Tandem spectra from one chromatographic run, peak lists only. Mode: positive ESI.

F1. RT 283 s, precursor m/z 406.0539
peakList:
  103.053: 34
  122.138: 32
  146.023: 66
  151.008: 36
  151.038: 42
  163.052: 37
  208.083: 34
  234.123: 32
  237.264: 31
  247.087: 33
  265.095: 100
  266.095: 51
  275.102: 33
  293.087: 37
  298.918: 49
  302.058: 34
  321.061: 32
  322.139: 34
  326.084: 39
  345.014: 37
  351.018: 34
  384.966: 37

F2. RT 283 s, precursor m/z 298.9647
peakList:
  104.060: 42
  106.067: 39
  146.024: 54
  146.028: 47
  157.002: 68
  157.991: 58
  163.050: 100
  165.079: 40
  177.017: 70
  184.010: 40
  190.032: 40
  194.131: 40
  200.041: 40
  200.989: 68
  203.010: 41
  219.011: 74
  227.066: 40
  233.025: 40
  241.056: 41
  247.091: 63
  278.044: 43
  297.056: 41

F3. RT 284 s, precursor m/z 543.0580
peakList:
  138.053: 6
  146.022: 10
  154.083: 5
  185.031: 5
  251.138: 6
  265.096: 24
  266.106: 8
  293.091: 12
  314.087: 11
  315.077: 9
  316.077: 6
  332.104: 5
  333.083: 59
  334.089: 8
  400.163: 50
  401.162: 8
  428.164: 8
  446.169: 100
  447.170: 31
  499.230: 9
  515.226: 8
  516.227: 7

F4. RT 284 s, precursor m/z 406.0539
peakList:
  103.057: 44
  145.064: 13
  146.024: 40
  163.048: 27
  176.871: 16
  182.993: 23
  186.110: 14
  230.052: 18
  247.078: 15
  265.096: 100
  266.091: 14
  267.100: 16
  273.076: 14
  275.078: 18
  278.041: 19
  285.017: 20
  302.196: 13
  306.032: 14
  329.034: 16
  332.022: 15
  339.011: 18
  357.954: 14

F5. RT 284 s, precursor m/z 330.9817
peakList:
  121.025: 13
  149.053: 14
  185.053: 15
  186.018: 14
  188.046: 14
  201.054: 19
  205.156: 14
  227.072: 19
  228.045: 33
  229.048: 66
  236.983: 14
  242.021: 19
  243.059: 34
  244.074: 28
  256.071: 16
  257.045: 74
  258.038: 25
  271.975: 14
  272.067: 100
  284.028: 25
  287.093: 13
  299.053: 30

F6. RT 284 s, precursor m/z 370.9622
peakList:
  152.000: 33
  158.032: 34
  205.127: 42
  220.020: 38
  234.855: 29
  237.013: 30
  241.134: 36
  243.051: 40
  262.272: 36
  266.099: 29
  292.086: 29
  294.052: 53
  295.991: 29
  314.035: 41
  318.051: 28
  321.036: 35
  323.082: 28
  325.073: 100
  347.051: 34
  350.038: 27
  362.086: 27
  367.434: 29

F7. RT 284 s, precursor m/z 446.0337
peakList:
  154.081: 12
  163.052: 13
  200.139: 10
  229.099: 13
  238.234: 10
  252.154: 11
  265.100: 36
  266.115: 14
  287.085: 11
  291.084: 14
  301.021: 9
  315.073: 14
  316.081: 12
  317.051: 9
  322.103: 10
  327.008: 23
  332.101: 10
  333.083: 100
  334.088: 35
  416.125: 9
  426.016: 11
  434.064: 12

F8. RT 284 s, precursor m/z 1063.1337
peakList:
  400.165: 10
  446.168: 17
  447.174: 5
  543.220: 100
  544.221: 40
  545.228: 12

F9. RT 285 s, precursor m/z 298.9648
peakList:
  103.056: 60
  110.006: 57
  128.053: 58
  133.018: 63
  133.998: 49
  146.025: 100
  153.851: 53
  157.995: 48
  162.025: 49
  163.050: 54
  166.126: 52
  175.017: 61
  180.086: 49
  194.116: 56
  200.994: 73
  201.030: 64
  224.089: 56
  229.994: 49
  247.084: 57
  269.049: 51
  273.082: 50
  284.030: 52

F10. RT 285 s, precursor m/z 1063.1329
peakList:
  333.082: 5
  400.164: 4
  446.168: 11
  543.220: 100
  544.222: 35
  545.229: 7

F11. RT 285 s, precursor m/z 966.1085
peakList:
  333.085: 8
  400.162: 6
  446.167: 22
  447.167: 5
  543.220: 100
  544.222: 41
  545.230: 6

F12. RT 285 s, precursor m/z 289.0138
peakList:
  98.054: 37
  146.024: 35
  146.969: 38
  157.010: 40
  158.042: 43
  170.064: 52
  176.017: 37
  201.040: 44
  204.877: 36
  227.071: 39
  229.041: 74
  230.934: 43
  245.074: 35
  255.045: 40
  255.074: 37
  257.041: 67
  257.077: 37
  258.083: 43
  265.100: 38
  272.065: 100
  273.070: 70
  287.101: 60

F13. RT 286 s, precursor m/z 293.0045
peakList:
  96.046: 53
  103.054: 60
  110.095: 46
  111.083: 53
  120.040: 44
  145.040: 38
  146.025: 100
  148.039: 42
  158.114: 42
  174.045: 49
  177.046: 39
  190.005: 47
  194.098: 40
  206.056: 44
  217.122: 49
  221.038: 52
  222.080: 81
  239.065: 37
  240.001: 45
  275.073: 43
  277.106: 38
  288.100: 38

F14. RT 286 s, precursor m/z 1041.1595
peakList:
  116.069: 9
  229.154: 4
  265.096: 24
  293.092: 100
  294.091: 12
  295.109: 4
  404.202: 4
  406.174: 20
  407.180: 9
  587.178: 8

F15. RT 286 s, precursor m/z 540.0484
peakList:
  138.052: 12
  146.025: 7
  185.030: 6
  251.136: 8
  265.096: 37
  266.094: 8
  293.088: 11
  305.059: 9
  314.093: 6
  315.069: 13
  332.094: 8
  333.084: 64
  341.086: 5
  366.073: 6
  400.163: 33
  401.162: 10
  428.152: 8
  429.161: 5
  446.169: 100
  447.168: 24
  499.230: 8
  515.225: 12

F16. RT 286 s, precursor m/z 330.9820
peakList:
  137.061: 9
  172.054: 9
  173.053: 11
  200.047: 31
  201.054: 79
  202.057: 12
  205.054: 9
  216.039: 8
  227.069: 12
  228.042: 12
  229.050: 71
  230.053: 9
  243.063: 29
  255.064: 8
  256.073: 12
  257.043: 48
  258.043: 9
  271.058: 9
  272.067: 100
  273.071: 19
  284.030: 23
  299.053: 42

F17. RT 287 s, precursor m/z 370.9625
peakList:
  127.041: 19
  136.020: 20
  148.112: 20
  157.092: 21
  166.026: 29
  168.991: 16
  181.054: 21
  227.034: 17
  273.023: 18
  273.076: 17
  278.138: 20
  294.050: 53
  297.973: 21
  299.051: 22
  301.059: 17
  311.020: 18
  311.112: 16
  318.009: 25
  325.069: 100
  326.075: 19
  333.032: 16
  362.078: 24

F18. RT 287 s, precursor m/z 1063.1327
peakList:
  333.081: 4
  400.163: 5
  446.165: 12
  447.174: 4
  543.220: 100
  544.222: 29
  545.224: 9

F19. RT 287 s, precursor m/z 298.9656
peakList:
  96.043: 48
  103.057: 48
  121.065: 40
  122.028: 42
  131.047: 43
  163.051: 82
  165.002: 38
  178.014: 36
  189.051: 32
  197.068: 34
  200.047: 69
  206.078: 35
  207.047: 45
  208.041: 40
  219.012: 62
  228.038: 35
  236.040: 32
  237.016: 32
  242.108: 32
  252.059: 39
  281.063: 35
  284.034: 100

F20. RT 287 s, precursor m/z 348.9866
peakList:
  145.063: 5
  200.045: 9
  201.055: 22
  202.060: 5
  216.073: 5
  227.070: 9
  228.042: 16
  229.048: 35
  230.053: 9
  243.063: 24
  244.071: 14
  255.066: 5
  256.073: 13
  257.044: 42
  258.050: 9
  271.059: 14
  272.068: 100
  273.069: 15
  284.031: 13
  287.089: 24
  299.053: 47
  300.059: 11

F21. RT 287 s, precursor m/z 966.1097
peakList:
  138.053: 4
  293.086: 4
  317.033: 6
  400.164: 12
  429.163: 4
  446.169: 13
  447.171: 5
  543.219: 100
  544.222: 41
  545.226: 5
  546.221: 5
  565.210: 5

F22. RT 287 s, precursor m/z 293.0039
peakList:
  103.056: 60
  107.010: 49
  116.052: 42
  130.026: 49
  146.026: 100
  147.022: 41
  158.092: 39
  160.132: 51
  163.060: 62
  165.071: 26
  175.013: 30
  177.051: 37
  203.027: 38
  204.889: 56
  213.030: 36
  219.086: 46
  221.046: 36
  247.085: 60
  261.116: 36
  270.111: 38
  275.076: 38
  277.040: 30

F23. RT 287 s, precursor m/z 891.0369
peakList:
  163.065: 4
  265.107: 6
  267.110: 5
  272.077: 5
  333.088: 9
  368.067: 5
  388.339: 5
  393.050: 4
  400.156: 9
  405.055: 5
  428.155: 5
  446.167: 23
  447.094: 6
  447.165: 9
  500.224: 8
  515.207: 5
  543.220: 100
  544.221: 38
  545.217: 5
  565.213: 5
  577.203: 5
  771.109: 4

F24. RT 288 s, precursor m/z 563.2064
peakList:
  144.039: 36
  207.015: 45
  250.177: 35
  251.172: 34
  252.021: 34
  273.121: 100
  307.143: 46
  324.982: 34
  335.018: 33
  336.126: 35
  372.149: 41
  374.144: 38
  380.795: 33
  390.083: 45
  399.251: 37
  419.791: 40
  420.276: 35
  428.768: 38
  464.840: 34
  478.089: 42
  487.324: 45
  559.069: 40

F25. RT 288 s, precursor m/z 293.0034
peakList:
  100.999: 70
  103.059: 52
  130.064: 36
  142.123: 46
  144.934: 47
  146.022: 100
  147.024: 46
  149.138: 37
  163.055: 57
  168.087: 47
  200.068: 68
  200.990: 37
  209.034: 57
  227.079: 51
  237.010: 49
  247.081: 47
  249.139: 43
  258.883: 60
  259.011: 46
  265.093: 52
  276.077: 42
  277.160: 41

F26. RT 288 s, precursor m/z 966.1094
peakList:
  138.056: 8
  219.097: 5
  251.133: 7
  335.080: 5
  346.162: 5
  350.101: 5
  399.104: 5
  400.157: 14
  424.194: 6
  424.977: 5
  446.167: 24
  447.168: 7
  518.246: 4
  533.118: 5
  540.700: 4
  542.455: 6
  543.221: 100
  544.225: 25
  545.223: 18
  565.218: 8
  581.180: 9
  789.768: 6

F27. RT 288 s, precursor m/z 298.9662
peakList:
  103.051: 48
  121.064: 86
  136.123: 42
  138.018: 39
  146.023: 70
  146.046: 47
  163.050: 34
  170.043: 40
  173.049: 42
  194.127: 45
  200.996: 100
  203.089: 40
  205.045: 36
  216.978: 38
  222.038: 36
  223.006: 47
  223.060: 38
  228.045: 34
  240.233: 41
  265.093: 34
  280.106: 36
  286.046: 44

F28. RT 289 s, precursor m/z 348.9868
peakList:
  118.027: 13
  145.068: 15
  199.079: 14
  200.047: 21
  201.052: 38
  202.058: 13
  228.043: 19
  229.046: 22
  244.075: 15
  245.073: 16
  256.072: 20
  257.040: 37
  259.052: 16
  266.151: 13
  271.061: 18
  272.065: 100
  284.032: 30
  285.036: 15
  287.090: 25
  289.168: 13
  299.056: 45
  300.057: 18

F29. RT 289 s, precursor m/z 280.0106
peakList:
  124.003: 36
  128.016: 54
  129.070: 37
  145.064: 50
  146.017: 37
  153.070: 37
  163.045: 44
  164.974: 46
  166.026: 47
  174.986: 46
  176.073: 43
  180.995: 37
  194.989: 51
  200.023: 44
  200.997: 40
  206.064: 38
  206.985: 44
  207.062: 47
  234.983: 100
  252.992: 53
  255.041: 44
  272.083: 39

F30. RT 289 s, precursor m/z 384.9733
peakList:
  128.977: 26
  133.029: 100
  134.029: 30
  151.036: 25
  167.034: 22
  171.060: 22
  191.032: 24
  194.026: 22
  195.027: 81
  204.003: 22
  211.884: 24
  219.028: 44
  228.045: 22
  294.040: 34
  294.054: 41
  294.923: 25
  297.104: 22
  322.968: 27
  325.067: 39
  326.081: 25
  341.089: 22
  370.983: 25

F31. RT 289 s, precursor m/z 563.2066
peakList:
  152.197: 59
  185.072: 79
  227.760: 56
  228.054: 56
  249.057: 57
  257.137: 63
  268.052: 69
  271.106: 54
  273.130: 65
  274.132: 71
  288.864: 54
  317.146: 59
  323.137: 100
  331.207: 60
  343.183: 78
  352.052: 71
  391.133: 63
  429.445: 54
  451.143: 68
  481.027: 68
  546.370: 75
  561.294: 66

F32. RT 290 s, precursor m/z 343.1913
peakList:
  95.083: 29
  109.104: 12
  134.953: 15
  171.205: 11
  177.054: 15
  182.995: 10
  183.176: 15
  185.058: 13
  205.071: 17
  236.986: 12
  240.096: 13
  240.231: 100
  240.862: 20
  240.967: 21
  241.121: 16
  242.040: 11
  260.091: 10
  261.322: 16
  323.215: 11
  331.218: 13
  340.277: 12
  341.067: 16

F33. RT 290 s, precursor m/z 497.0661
peakList:
  112.040: 33
  121.067: 100
  123.085: 32
  130.071: 28
  131.047: 21
  132.079: 64
  145.981: 25
  146.058: 26
  169.077: 25
  169.126: 26
  170.095: 21
  175.089: 26
  201.069: 24
  250.184: 30
  283.112: 26
  297.152: 27
  334.028: 21
  352.982: 25
  372.944: 23
  372.982: 22
  390.968: 22
  466.967: 29

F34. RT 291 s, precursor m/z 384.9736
peakList:
  128.158: 46
  133.024: 100
  135.043: 39
  136.021: 50
  153.013: 43
  195.025: 84
  204.009: 43
  226.773: 40
  230.154: 46
  235.029: 52
  236.998: 43
  280.009: 46
  298.004: 40
  309.979: 35
  313.221: 34
  323.069: 48
  325.067: 44
  326.196: 39
  327.239: 44
  353.057: 39
  355.999: 37
  359.960: 35

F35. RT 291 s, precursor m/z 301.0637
peakList:
  121.065: 100
  122.070: 27
  131.044: 12
  146.022: 7
  166.126: 21
  172.037: 25
  172.058: 31
  179.091: 22
  181.054: 25
  195.985: 20
  200.996: 21
  228.849: 11
  293.166: 21
  295.200: 21

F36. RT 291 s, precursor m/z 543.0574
peakList:
  115.051: 20
  121.066: 14
  130.064: 34
  132.082: 100
  133.083: 44
  145.065: 14
  159.094: 23
  161.104: 14
  169.070: 14
  187.087: 22
  227.124: 15
  236.114: 15
  245.742: 14
  250.120: 20
  262.122: 20
  321.939: 16
  330.201: 15
  333.085: 22
  364.203: 17
  369.906: 14
  400.162: 35
  446.171: 24

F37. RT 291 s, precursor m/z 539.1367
peakList:
  116.042: 8
  118.064: 10
  121.065: 44
  130.064: 29
  132.080: 100
  133.086: 8
  159.090: 17
  186.130: 26
  187.086: 28
  188.142: 21
  215.151: 9
  250.121: 23
  251.124: 11
  262.117: 9
  307.141: 15
  323.131: 10
  333.075: 9
  334.152: 9
  363.202: 13
  396.984: 8
  402.208: 11
  427.196: 8

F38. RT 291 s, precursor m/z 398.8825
peakList:
  137.019: 18
  160.019: 19
  178.030: 25
  188.005: 22
  205.026: 18
  206.025: 19
  219.003: 26
  221.015: 21
  234.024: 20
  235.017: 21
  239.040: 23
  248.910: 20
  249.037: 100
  249.994: 20
  250.038: 24
  251.058: 19
  295.965: 20
  296.973: 29
  297.098: 21
  339.990: 31
  341.985: 24
  379.305: 18

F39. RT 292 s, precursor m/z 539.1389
peakList:
  121.066: 41
  130.064: 65
  131.066: 9
  132.081: 100
  138.092: 8
  144.079: 16
  159.092: 31
  169.073: 15
  186.125: 17
  187.087: 40
  188.145: 10
  215.156: 11
  235.090: 9
  243.243: 9
  250.120: 31
  261.110: 10
  262.126: 11
  273.143: 10
  306.181: 11
  318.157: 9
  363.211: 17
  382.183: 9

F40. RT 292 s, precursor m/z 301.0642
peakList:
  121.065: 100
  122.072: 10
  146.027: 22
  166.152: 12
  179.080: 15
  182.901: 15
  183.119: 20
  195.092: 23
  220.904: 16
  267.054: 20
  287.148: 19
  290.124: 12

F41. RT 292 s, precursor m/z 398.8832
peakList:
  126.120: 23
  170.191: 23
  181.049: 31
  188.010: 19
  194.028: 22
  196.032: 27
  201.123: 19
  207.024: 30
  223.025: 40
  226.222: 23
  234.016: 41
  239.052: 22
  249.040: 100
  252.034: 21
  268.979: 28
  284.164: 22
  298.974: 32
  307.039: 24
  311.006: 19
  332.008: 19
  339.985: 20
  341.992: 26

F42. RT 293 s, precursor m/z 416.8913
peakList:
  135.018: 16
  268.976: 32
  270.974: 19
  273.003: 15
  277.013: 19
  295.962: 18
  296.976: 35
  297.958: 30
  299.974: 42
  320.040: 33
  324.965: 27
  325.977: 42
  326.965: 26
  339.989: 100
  340.995: 69
  341.986: 89
  342.996: 29
  353.955: 16
  355.021: 15
  366.978: 36
  367.980: 15
  368.968: 25

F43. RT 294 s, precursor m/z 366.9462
peakList:
  108.021: 7
  119.966: 8
  121.032: 8
  130.060: 10
  135.004: 8
  136.015: 11
  138.031: 16
  141.055: 6
  151.039: 16
  179.033: 9
  181.047: 20
  184.997: 11
  187.075: 7
  200.046: 6
  204.006: 26
  209.043: 100
  210.046: 21
  215.094: 7
  219.029: 56
  220.032: 11
  237.038: 13
  243.065: 7

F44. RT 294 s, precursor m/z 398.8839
peakList:
  107.907: 17
  113.855: 15
  163.042: 14
  182.022: 15
  184.999: 16
  188.005: 14
  205.010: 14
  205.099: 14
  207.036: 28
  208.034: 13
  221.013: 14
  225.056: 16
  232.030: 14
  234.014: 27
  239.048: 16
  241.053: 19
  248.997: 16
  249.038: 100
  250.037: 16
  252.037: 14
  284.064: 16
  366.035: 14

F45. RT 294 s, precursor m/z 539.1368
peakList:
  121.064: 100
  122.066: 8
  130.066: 26
  132.081: 65
  133.084: 16
  159.093: 5
  169.077: 6
  186.127: 7
  187.085: 12
  215.074: 9
  250.121: 31
  250.161: 7
  251.123: 11
  252.142: 9
  260.104: 9
  262.120: 14
  277.136: 6
  305.123: 6
  318.153: 6
  324.167: 6
  425.181: 6
  436.195: 16

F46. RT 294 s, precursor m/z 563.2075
peakList:
  107.967: 40
  132.083: 42
  158.969: 38
  183.100: 45
  194.076: 44
  236.113: 31
  244.928: 36
  249.846: 46
  304.015: 42
  309.936: 35
  310.988: 45
  331.167: 36
  353.038: 41
  407.000: 34
  410.847: 43
  414.008: 38
  425.047: 47
  449.989: 32
  494.919: 43
  553.755: 34
  561.278: 38
  561.348: 100

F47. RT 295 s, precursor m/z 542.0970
peakList:
  115.056: 6
  117.058: 6
  121.065: 55
  122.069: 6
  130.065: 33
  131.069: 7
  132.081: 100
  133.081: 11
  144.080: 12
  159.090: 10
  187.086: 12
  197.070: 10
  215.077: 8
  236.109: 7
  250.124: 38
  251.126: 8
  260.109: 5
  262.121: 19
  276.107: 7
  277.135: 12
  375.152: 6
  389.165: 6

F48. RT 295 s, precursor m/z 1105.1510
peakList:
  184.050: 78
  187.055: 71
  233.056: 58
  329.171: 76
  377.961: 61
  387.677: 58
  433.003: 68
  447.418: 68
  462.166: 66
  483.177: 64
  679.503: 63
  690.562: 76
  719.707: 61
  729.146: 100
  821.132: 61
  831.241: 68
  875.935: 61
  907.468: 64
  926.386: 66
  985.858: 73
  1039.710: 59
  1061.495: 61

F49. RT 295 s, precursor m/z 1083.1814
peakList:
  107.969: 46
  121.063: 77
  132.081: 94
  165.112: 58
  184.090: 49
  246.088: 59
  250.125: 78
  251.136: 98
  252.132: 48
  305.134: 58
  370.176: 88
  375.161: 58
  425.203: 55
  436.201: 78
  439.227: 47
  442.218: 100
  464.190: 83
  583.899: 47
  655.858: 47
  810.326: 53
  924.448: 45
  925.439: 66

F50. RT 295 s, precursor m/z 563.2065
peakList:
  118.064: 28
  132.083: 17
  144.925: 26
  157.137: 29
  158.951: 18
  166.907: 23
  206.991: 18
  213.106: 30
  228.106: 19
  271.965: 25
  312.032: 26
  328.111: 20
  337.101: 22
  400.924: 17
  401.960: 21
  435.134: 20
  449.145: 19
  451.493: 28
  458.221: 15
  490.193: 23
  561.289: 18
  561.356: 100

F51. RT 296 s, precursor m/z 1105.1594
peakList:
  181.102: 87
  261.103: 70
  436.189: 87
  438.112: 57
  484.157: 59
  513.203: 57
  572.280: 60
  593.241: 60
  604.879: 79
  657.413: 70
  752.334: 70
  754.350: 67
  794.346: 86
  809.390: 84
  816.826: 60
  828.328: 65
  850.714: 60
  925.422: 100
  925.719: 70
  942.141: 62
  1088.463: 60
  1089.521: 68

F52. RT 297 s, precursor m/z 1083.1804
peakList:
  187.095: 45
  200.105: 41
  201.102: 72
  215.085: 82
  216.078: 49
  235.129: 40
  236.098: 40
  250.120: 72
  262.121: 41
  277.138: 45
  294.137: 44
  297.100: 43
  305.129: 100
  365.171: 44
  375.157: 43
  436.189: 43
  442.218: 59
  462.179: 43
  573.299: 42
  812.231: 50
  946.430: 65
  948.441: 61

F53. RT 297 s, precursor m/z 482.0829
peakList:
  121.065: 100
  131.067: 47
  132.082: 60
  140.153: 59
  159.094: 37
  185.074: 44
  201.094: 44
  230.925: 42
  241.075: 47
  241.155: 44
  246.948: 44
  260.130: 52
  264.905: 40
  316.130: 47
  325.175: 41
  327.134: 41
  328.110: 60
  353.150: 63
  399.148: 42
  406.698: 38
  406.839: 53
  480.328: 51

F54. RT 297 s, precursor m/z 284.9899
peakList:
  97.971: 13
  100.076: 10
  105.026: 11
  141.068: 11
  151.042: 11
  153.067: 10
  158.067: 11
  165.017: 10
  168.055: 20
  168.082: 10
  186.075: 9
  196.057: 14
  197.059: 18
  200.043: 16
  213.057: 12
  214.061: 16
  224.049: 11
  225.054: 18
  242.054: 32
  243.061: 10
  270.052: 100
  271.050: 23

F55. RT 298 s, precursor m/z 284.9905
peakList:
  115.056: 26
  118.083: 16
  130.150: 16
  130.175: 18
  155.090: 18
  156.056: 17
  158.084: 17
  168.054: 37
  169.071: 28
  185.052: 22
  197.061: 19
  198.058: 18
  199.037: 28
  213.056: 39
  214.061: 45
  216.931: 16
  225.059: 20
  242.000: 19
  242.057: 42
  253.053: 17
  255.028: 41
  270.049: 100

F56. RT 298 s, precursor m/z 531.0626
peakList:
  117.086: 20
  118.067: 30
  119.104: 16
  121.037: 22
  121.066: 62
  130.064: 31
  131.044: 17
  131.078: 17
  132.081: 25
  146.060: 43
  147.074: 18
  148.075: 100
  149.080: 49
  172.923: 19
  174.054: 63
  175.089: 17
  187.083: 16
  236.921: 16
  261.032: 17
  265.084: 17
  301.152: 19
  461.225: 16

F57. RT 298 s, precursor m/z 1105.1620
peakList:
  156.063: 60
  159.099: 100
  185.109: 62
  285.918: 68
  354.884: 60
  361.120: 70
  377.156: 63
  424.907: 75
  463.472: 62
  505.218: 62
  509.297: 62
  569.161: 68
  578.362: 75
  590.229: 87
  690.755: 68
  738.294: 65
  766.334: 72
  809.347: 68
  810.363: 75
  838.377: 62
  869.220: 80
  1087.462: 65

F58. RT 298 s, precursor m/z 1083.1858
peakList:
  121.070: 41
  123.944: 46
  132.076: 44
  136.077: 44
  187.087: 65
  193.104: 40
  215.086: 45
  243.960: 37
  250.122: 100
  261.113: 61
  279.155: 39
  305.126: 77
  333.120: 37
  442.212: 66
  462.173: 55
  464.193: 44
  504.238: 38
  601.271: 49
  678.280: 70
  742.353: 37
  924.429: 37
  1010.158: 37

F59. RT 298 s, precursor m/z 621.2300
peakList:
  97.991: 84
  177.115: 100
  206.916: 44
  239.073: 43
  242.068: 51
  268.093: 54
  305.909: 62
  320.897: 74
  351.984: 75
  353.090: 70
  359.062: 64
  404.918: 44
  407.112: 67
  420.925: 72
  436.202: 61
  455.978: 51
  487.328: 48
  494.963: 44
  523.730: 70
  554.209: 66
  566.121: 48
  603.172: 64

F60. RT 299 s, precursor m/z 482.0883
peakList:
  104.898: 28
  115.051: 21
  121.063: 100
  130.067: 34
  132.078: 25
  143.069: 26
  159.091: 21
  241.072: 28
  242.093: 34
  250.126: 21
  262.124: 25
  283.125: 41
  299.052: 31
  316.136: 26
  317.164: 31
  323.215: 20
  328.135: 25
  335.154: 24
  406.016: 26
  445.210: 26
  457.216: 23
  474.180: 23

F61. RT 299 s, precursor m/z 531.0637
peakList:
  103.054: 13
  104.029: 7
  106.073: 7
  118.064: 13
  120.047: 11
  121.065: 93
  122.068: 15
  130.065: 24
  132.078: 21
  132.832: 8
  146.062: 47
  148.036: 10
  148.076: 100
  149.080: 22
  150.083: 7
  158.061: 16
  174.054: 50
  175.086: 7
  185.072: 7
  241.932: 8
  324.092: 8
  414.174: 8

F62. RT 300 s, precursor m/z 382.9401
peakList:
  121.067: 26
  148.971: 34
  203.932: 27
  208.008: 27
  215.068: 24
  218.994: 25
  237.010: 27
  262.002: 57
  263.007: 41
  264.007: 23
  266.018: 24
  279.031: 55
  286.088: 70
  291.005: 90
  292.005: 38
  293.000: 47
  295.826: 28
  301.705: 23
  306.030: 100
  307.044: 26
  308.029: 44
  333.019: 35

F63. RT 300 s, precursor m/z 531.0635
peakList:
  100.138: 5
  102.096: 5
  118.066: 13
  120.049: 5
  120.083: 4
  121.064: 75
  122.063: 6
  128.051: 8
  130.064: 27
  131.068: 5
  146.060: 61
  148.039: 12
  148.076: 100
  149.078: 8
  150.093: 5
  163.094: 4
  173.067: 6
  174.055: 50
  175.057: 8
  175.087: 5
  193.093: 9
  207.848: 5

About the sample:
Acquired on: maXis
Preparation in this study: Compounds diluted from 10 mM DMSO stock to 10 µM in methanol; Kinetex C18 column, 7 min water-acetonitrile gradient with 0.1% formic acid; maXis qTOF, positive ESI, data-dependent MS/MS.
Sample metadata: material: natural product library compound MLS001158986; run type: standard; method: Bruker maXis qTOF, positive ESI, C18 reversed phase LC-MS/MS
Title: NIH Natural Products Library
